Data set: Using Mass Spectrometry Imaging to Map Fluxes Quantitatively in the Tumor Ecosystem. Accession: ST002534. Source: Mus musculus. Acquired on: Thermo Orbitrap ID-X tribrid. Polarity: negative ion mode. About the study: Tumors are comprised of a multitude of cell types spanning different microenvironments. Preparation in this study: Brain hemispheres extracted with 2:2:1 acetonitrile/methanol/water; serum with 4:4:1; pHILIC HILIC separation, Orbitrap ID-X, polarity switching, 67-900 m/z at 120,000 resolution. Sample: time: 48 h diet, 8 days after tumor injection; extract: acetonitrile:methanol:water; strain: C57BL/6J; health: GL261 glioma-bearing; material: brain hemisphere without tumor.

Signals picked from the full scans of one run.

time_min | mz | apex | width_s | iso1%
4.99 | 784.147 | 8.8e3 | 13 | 28
4.99 | 173.957 | 6.4e3 | 40 | 17
4.99 | 192.023 | 5.7e3 | 50 | -
4.99 | 93.019 | 4.0e3 | 25 | -
4.99 | 396.865 | 3.1e3 | 50 | -
4.99 | 80.965 | 2.6e3 | 27 | -
4.99 | 234.923 | 2.6e3 | 31 | -
4.99 | 390.982 | 2.2e3 | 42 | -
4.99 | 789.161 | 2.2e3 | 10 | -
4.99 | 166.957 | 2.1e3 | 44 | -
5.02 | 175.025 | 1.3e4 | 9 | -
5.02 | 194.940 | 9.1e3 | 40 | -
5.02 | 134.047 | 5.4e3 | 15 | -
5.02 | 215.050 | 2.2e3 | 36 | -
5.02 | 145.050 | 1.8e3 | 17 | -
5.05 | 126.905 | 2.3e4 | 15 | -
5.05 | 179.056 | 9.9e3 | 19 | -
5.05 | 784.154 | 7.1e3 | 13 | 35
5.05 | 121.041 | 4.9e3 | 84 | -
5.05 | 117.019 | 4.5e3 | 19 | -
5.05 | 391.572 | 3.1e3 | 11 | 37
5.05 | 134.973 | 2.7e3 | 21 | -
5.08 | 95.980 | 3.4e4 | 44 | -
5.08 | 174.957 | 6.5e3 | 42 | -
5.08 | 78.967 | 6.4e3 | 23 | -
5.08 | 117.066 | 4.6e3 | 11 | -
5.08 | 119.073 | 3.5e3 | 11 | -
5.08 | 92.025 | 3.4e3 | 31 | -
5.08 | 87.004 | 3.0e3 | 23 | -
5.08 | 118.069 | 2.9e3 | 11 | -
5.08 | 191.067 | 2.7e3 | 8 | -
5.08 | 90.019 | 1.8e3 | 38 | -
5.11 | 209.030 | 2.8e4 | 50 | -
5.11 | 116.928 | 2.5e4 | 25 | -
5.11 | 76.969 | 2.5e4 | 19 | -
5.11 | 175.025 | 2.3e4 | 6 | -
5.11 | 240.052 | 1.5e4 | 9 | 22
5.11 | 128.035 | 1.2e4 | 58 | -
5.11 | 114.936 | 9.7e3 | 19 | -
5.11 | 130.931 | 7.1e3 | 17 | -
5.11 | 114.055 | 6.2e3 | 8 | -
5.11 | 245.068 | 6.2e3 | 9 | -
5.11 | 195.051 | 5.8e3 | 8 | -
5.11 | 244.065 | 5.1e3 | 11 | -
5.11 | 242.058 | 4.9e3 | 9 | -
5.11 | 78.958 | 4.5e3 | 13 | -
5.11 | 176.929 | 3.7e3 | 40 | -
5.11 | 237.950 | 1.7e3 | 42 | -
5.14 | 93.001 | 2.6e4 | 54 | -
5.14 | 99.926 | 5.9e3 | 23 | -
5.14 | 243.062 | 5.1e3 | 11 | -
5.14 | 134.036 | 3.9e3 | 23 | -
5.14 | 267.025 | 2.6e3 | 9 | -
5.14 | 273.045 | 2.4e3 | 8 | -
5.18 | 201.071 | 1.5e4 | 8 | -
5.18 | 117.019 | 6.8e3 | 8 | -
5.18 | 116.934 | 3.9e3 | 11 | -
5.18 | 131.046 | 3.9e3 | 13 | -
5.18 | 382.996 | 2.1e3 | 15 | -
5.18 | 84.009 | 2.0e3 | 56 | -
5.18 | 159.030 | 2.0e3 | 9 | -
5.21 | 287.101 | 3.2e4 | 11 | 23
5.21 | 286.098 | 8.9e3 | 13 | -
5.21 | 202.011 | 5.9e3 | 11 | -
5.21 | 198.061 | 5.8e3 | 13 | -
5.21 | 78.967 | 5.5e3 | 17 | -
5.21 | 304.067 | 4.0e3 | 11 | 25
5.21 | 200.068 | 3.0e3 | 13 | -
5.21 | 89.941 | 2.0e3 | 75 | -
5.21 | 97.041 | 1.8e3 | 58 | -
5.24 | 174.017 | 3.2e4 | 15 | -
5.24 | 195.051 | 2.0e4 | 11 | 18
5.24 | 285.095 | 9.8e3 | 13 | -
5.24 | 96.970 | 6.2e3 | 36 | -
5.24 | 197.040 | 5.4e3 | 66 | -
5.24 | 95.979 | 4.7e3 | 34 | -
5.24 | 155.002 | 3.3e3 | 28 | -
5.24 | 199.001 | 3.1e3 | 13 | -
5.24 | 313.931 | 3.1e3 | 42 | -
5.24 | 199.064 | 2.6e3 | 9 | -
5.24 | 290.112 | 2.5e3 | 13 | -
5.24 | 396.866 | 2.2e3 | 9 | -
5.24 | 236.953 | 2.0e3 | 42 | -
5.27 | 209.030 | 3.0e4 | 13 | 8
5.27 | 126.905 | 2.3e4 | 52 | -
5.27 | 235.954 | 2.1e4 | 42 | -
5.27 | 104.043 | 1.1e4 | 35 | -
5.27 | 336.899 | 8.4e3 | 19 | -
5.27 | 155.947 | 7.3e3 | 36 | 16
5.27 | 292.892 | 7.2e3 | 40 | -
5.27 | 168.078 | 5.0e3 | 11 | -
5.27 | 310.902 | 4.8e3 | 42 | -
5.27 | 174.955 | 3.9e3 | 42 | -
5.27 | 190.036 | 3.9e3 | 26 | -
5.27 | 179.056 | 3.2e3 | 15 | -
5.27 | 148.040 | 2.9e3 | 72 | -
5.27 | 414.877 | 2.4e3 | 19 | -
5.27 | 233.924 | 2.2e3 | 46 | -
5.27 | 442.963 | 2.1e3 | 19 | -
5.30 | 232.925 | 2.1e4 | 42 | -
5.30 | 96.977 | 2.0e4 | 19 | -
5.30 | 91.031 | 1.1e4 | 21 | -
5.30 | 125.900 | 1.1e4 | 45 | -
5.30 | 130.931 | 7.8e3 | 9 | -
5.30 | 173.958 | 6.6e3 | 17 | -
5.30 | 171.030 | 6.4e3 | 11 | -
5.30 | 270.812 | 6.1e3 | 96 | -
5.30 | 134.047 | 5.9e3 | 29 | -
5.30 | 181.070 | 5.8e3 | 8 | -
5.30 | 156.944 | 5.0e3 | 40 | -
5.30 | 98.025 | 4.5e3 | 21 | -
5.30 | 93.019 | 4.4e3 | 15 | -
5.30 | 152.047 | 4.3e3 | 63 | -
5.30 | 99.020 | 3.7e3 | 34 | -
5.30 | 364.985 | 3.3e3 | 40 | -
5.30 | 74.025 | 2.9e3 | 81 | -
5.30 | 80.975 | 2.9e3 | 49 | -
5.30 | 370.869 | 2.2e3 | 19 | -
5.30 | 321.049 | 1.8e3 | 15 | -
5.33 | 99.009 | 1.2e4 | 15 | -
5.33 | 73.029 | 7.7e3 | 7 | -
5.33 | 187.109 | 7.3e3 | 11 | -
5.33 | 107.934 | 6.1e3 | 32 | -
5.33 | 173.495 | 5.1e3 | 28 | -
5.33 | 178.051 | 3.8e3 | 49 | -
5.33 | 76.971 | 2.5e3 | 13 | -
5.33 | 391.154 | 2.5e3 | 9 | -
5.33 | 382.995 | 2.2e3 | 42 | -
5.33 | 283.080 | 1.9e3 | 13 | -
5.33 | 237.062 | 1.8e3 | 11 | -
5.33 | 334.063 | 1.8e3 | 7 | -
5.36 | 123.902 | 2.9e4 | 15 | -
5.36 | 202.049 | 2.4e4 | 11 | 6
5.36 | 157.037 | 2.0e4 | 7 | 11
5.36 | 170.057 | 1.6e4 | 7 | -
5.36 | 354.032 | 7.8e3 | 7 | -
5.36 | 94.983 | 7.4e3 | 9 | -
5.36 | 173.009 | 6.1e3 | 17 | -
5.36 | 130.087 | 5.9e3 | 29 | -
5.36 | 83.014 | 5.0e3 | 13 | -
5.36 | 185.007 | 4.4e3 | 9 | -
5.36 | 92.025 | 3.7e3 | 19 | -
5.36 | 169.098 | 3.5e3 | 30 | -
5.36 | 262.130 | 3.1e3 | 7 | -
5.36 | 141.017 | 2.6e3 | 11 | -
5.36 | 94.984 | 2.6e3 | 21 | -
5.36 | 363.154 | 2.5e3 | 7 | -
5.36 | 383.122 | 2.3e3 | 7 | -
5.36 | 93.973 | 2.2e3 | 37 | -
5.36 | 91.024 | 2.0e3 | 7 | -
5.36 | 94.984 | 1.9e3 | 15 | -
5.36 | 216.018 | 1.7e3 | 7 | -
5.40 | 165.040 | 2.0e4 | 9 | 9
5.40 | 341.172 | 1.7e4 | 9 | 15
5.40 | 206.103 | 1.2e4 | 11 | -
5.40 | 116.934 | 5.2e3 | 13 | -
5.40 | 220.119 | 5.2e3 | 15 | -
5.40 | 119.050 | 5.2e3 | 9 | -
5.40 | 146.082 | 5.0e3 | 13 | -
5.40 | 163.040 | 4.6e3 | 11 | -
5.40 | 93.035 | 4.3e3 | 11 | -
5.40 | 90.019 | 2.9e3 | 15 | -
5.40 | 160.098 | 2.9e3 | 11 | -
5.40 | 102.028 | 2.7e3 | 13 | -
5.40 | 352.120 | 2.6e3 | 13 | -
5.40 | 169.054 | 2.3e3 | 13 | -
5.40 | 351.116 | 2.2e3 | 9 | -
5.40 | 96.009 | 2.1e3 | 21 | -
5.40 | 347.103 | 1.9e3 | 13 | -
5.40 | 94.990 | 1.7e3 | 54 | -
5.40 | 105.044 | 1.7e3 | 15 | -
5.43 | 311.109 | 2.4e4 | 15 | 15
5.43 | 180.041 | 8.9e3 | 7 | -
5.43 | 73.029 | 7.9e3 | 9 | -
5.43 | 290.088 | 6.7e3 | 11 | -
5.43 | 319.136 | 4.3e3 | 15 | -
5.43 | 469.204 | 2.4e3 | 9 | -
5.43 | 350.113 | 2.1e3 | 9 | -
5.43 | 178.108 | 2.1e3 | 9 | -
5.43 | 318.132 | 1.7e3 | 16 | -
5.46 | 103.039 | 3.6e4 | 6 | -
5.46 | 115.003 | 2.3e4 | 5 | -
5.46 | 180.064 | 1.3e4 | 9 | -
5.46 | 176.025 | 1.3e4 | 11 | -
5.46 | 101.023 | 6.4e3 | 7 | -
5.46 | 317.129 | 3.2e3 | 13 | -
5.46 | 171.139 | 2.5e3 | 71 | -
5.46 | 314.119 | 1.9e3 | 13 | -
5.49 | 179.038 | 3.4e4 | 7 | -
5.49 | 112.052 | 1.7e4 | 42 | -
5.49 | 181.042 | 1.6e4 | 16 | -
5.49 | 181.040 | 5.5e3 | 14 | -
5.49 | 316.126 | 3.7e3 | 15 | -
5.49 | 158.119 | 3.2e3 | 11 | -
5.49 | 205.832 | 2.3e3 | 16 | -
5.49 | 99.045 | 2.1e3 | 22 | -
5.49 | 506.112 | 2.1e3 | 13 | -
5.52 | 123.902 | 3.5e4 | 20 | -
5.52 | 484.132 | 1.4e4 | 9 | 27
5.52 | 114.936 | 1.3e4 | 20 | -
